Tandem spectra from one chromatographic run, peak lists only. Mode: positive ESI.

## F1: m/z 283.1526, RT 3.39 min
100.0010 29
101.0653 32
105.0364 60
109.0437 30
112.0288 22
120.0831 23
121.1069 37
135.0650 22
155.1040 25
159.1199 23
163.1135 49
165.1158 48
183.1088 56
187.1121 54
191.0592 28
192.1143 24
199.1646 22
207.0124 23
209.0618 32
219.0603 30
221.0775 24
223.1294 30
223.2008 31
226.1346 23
240.1143 24
247.1277 22
247.2461 33
251.0946 22
261.0800 22
261.0970 27
265.1453 83
265.2589 21
275.0934 25
277.0192 31
281.1707 80
283.1532 100

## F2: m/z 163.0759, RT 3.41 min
105.0303 10
131.0342 7
163.0727 100

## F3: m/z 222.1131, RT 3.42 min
104.0102 16
151.1305 19
153.0927 12
163.1075 12
176.1085 17
177.0577 19
179.0006 10
181.1272 11
182.1079 21
189.0116 17
198.9519 16
204.1484 7
216.1054 13
222.1128 100

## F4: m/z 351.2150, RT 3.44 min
95.0686 33
105.0335 28
127.0740 35
147.0829 21
149.0333 21
150.1039 20
153.0591 22
155.0362 19
162.0700 23
165.0667 23
181.1272 20
183.1150 19
189.0182 21
191.1280 20
193.0775 22
221.1188 20
223.1675 22
225.1632 19
227.1627 16
233.1520 22
235.0967 23
247.1339 19
266.1389 30
277.1063 22
287.0881 23
289.1236 17
299.1535 18
307.1441 23
316.1859 18
317.1665 18
330.1626 16
333.0064 17
333.1697 19
349.1051 19
349.1689 100
349.1920 88

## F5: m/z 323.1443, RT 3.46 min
97.0658 4
123.0466 3
135.1154 4
163.1120 2
167.1008 3
179.0689 2
181.1158 4
186.1376 2
191.0671 2
192.1110 4
207.0669 3
208.0995 4
209.0952 3
209.1587 4
211.0955 3
230.9969 2
235.0642 3
239.1394 3
241.1383 3
245.1596 3
247.1291 2
253.1637 3
265.2564 3
266.1180 4
267.1558 6
283.2495 2
288.1978 3
304.1723 3
306.2111 2
307.1270 4
307.1619 3
307.1903 2
312.0845 3
321.1414 5
321.1804 7
323.1473 100

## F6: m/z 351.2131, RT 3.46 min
133.0832 5
139.0582 2
153.0894 6
160.9312 3
161.0780 2
189.1324 3
192.0792 3
205.1288 3
208.0906 3
217.1162 3
225.0511 3
233.0735 4
234.0828 2
234.1275 3
235.0824 3
235.1514 3
248.1114 5
250.1496 3
252.1050 4
262.0362 4
263.0367 3
269.1738 3
275.1241 3
277.1920 3
291.1998 4
293.1870 2
315.2332 3
333.0994 2
333.1741 2
333.2001 7
335.2250 5
349.1076 3
349.1667 16
349.1966 15
349.3356 3
351.2143 100

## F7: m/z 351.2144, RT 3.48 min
80.0560 5
107.0693 3
121.0631 3
125.0987 4
127.0663 4
149.0591 4
161.0853 3
161.1201 3
175.1085 3
187.1145 4
219.0502 3
221.0581 3
221.1084 3
229.1181 3
229.2880 4
230.9878 2
232.1395 4
239.1665 3
241.0386 2
241.0761 3
241.1252 2
253.1804 3
256.0637 4
279.1562 2
282.1202 3
317.1502 3
317.2090 3
325.0479 2
331.2050 3
333.1118 3
333.1878 3
335.1729 6
335.2029 5
349.0585 3
349.1998 17
351.2125 100

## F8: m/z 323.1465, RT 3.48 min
97.0673 14
99.0490 9
127.0829 15
137.0869 9
139.0367 12
142.0943 10
149.0852 9
161.0758 9
163.0766 9
164.1185 12
165.0958 10
177.1402 9
181.0557 9
181.0863 21
205.1237 9
212.9599 10
219.0216 10
219.1385 8
225.1438 9
227.1655 9
243.0937 11
249.1279 15
261.1654 14
263.1643 11
266.2607 9
278.1206 9
292.1901 10
294.8562 9
300.0760 8
306.2047 11
307.1991 11
315.0964 9
321.1454 29
321.1791 20
321.2343 11
323.1466 100

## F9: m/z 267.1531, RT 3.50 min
95.0815 8
105.0318 4
119.0927 5
121.0933 3
137.0808 3
143.0341 5
169.0777 6
170.0976 3
171.1220 4
176.0749 3
179.1147 2
195.1440 4
205.1238 3
213.1285 3
221.0508 4
229.0758 4
234.1129 3
247.2387 6
248.0979 3
248.2358 3
249.1470 8
250.0777 3
251.1884 4
265.0519 3
265.1482 3
267.1536 100

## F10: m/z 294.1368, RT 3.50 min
95.0508 22
105.0287 14
113.0680 14
121.0543 13
123.0361 18
127.0686 19
139.0752 13
147.1274 12
149.0651 67
150.0606 11
161.0943 9
163.1182 11
170.0531 13
176.1202 14
181.0954 11
187.0347 14
192.1176 15
197.0000 11
200.1149 10
206.0833 12
211.0660 41
211.0884 100
212.0957 14
231.0810 11
235.1013 13
247.1989 12
259.1264 11
275.1660 13
275.2060 24
276.1555 11
277.0956 11
277.1444 20
277.1822 16
284.0132 11
285.0671 15
292.2018 12

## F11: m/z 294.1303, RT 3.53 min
93.0791 58
109.0532 43
123.0742 55
125.0852 43
132.0887 63
141.0881 43
149.0592 100
155.1051 63
159.1168 44
160.1018 41
167.0682 51
181.1311 59
189.1344 60
193.0802 91
197.1001 70
197.1297 50
198.1176 45
199.0905 49
203.1373 44
205.0856 49
209.1255 47
211.0878 96
212.1000 40
213.1714 83
221.1237 59
223.1309 51
225.0656 52
249.0189 42
249.1295 51
257.0659 43
257.1795 51
277.1891 66
277.2105 49
285.0652 50
292.1443 43
294.1262 46

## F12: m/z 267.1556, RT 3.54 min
96.0533 5
115.0262 6
123.0407 6
125.0582 7
135.0804 6
149.0619 5
151.0758 6
166.0991 4
167.1065 6
170.0448 6
176.1039 5
177.1382 5
189.1071 5
191.1473 5
202.1728 11
204.0841 7
209.1075 4
209.1263 4
221.1027 9
223.1565 8
229.0746 5
231.1614 5
245.0374 4
245.0579 3
249.1077 7
249.1375 4
250.1545 5
251.1653 3
251.1970 15
261.0695 4
265.1454 3
267.1537 100

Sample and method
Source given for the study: environmental samples
Mass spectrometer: maXis
Sample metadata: setting: temperate forest facility; treatment: cadaver decomposition; method: reverse phase C18, positive ESI, maXis II; material: soil swab near human cadaver
Data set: Postmortem interval prediction using metabolomics - Soil samples during body decomposition
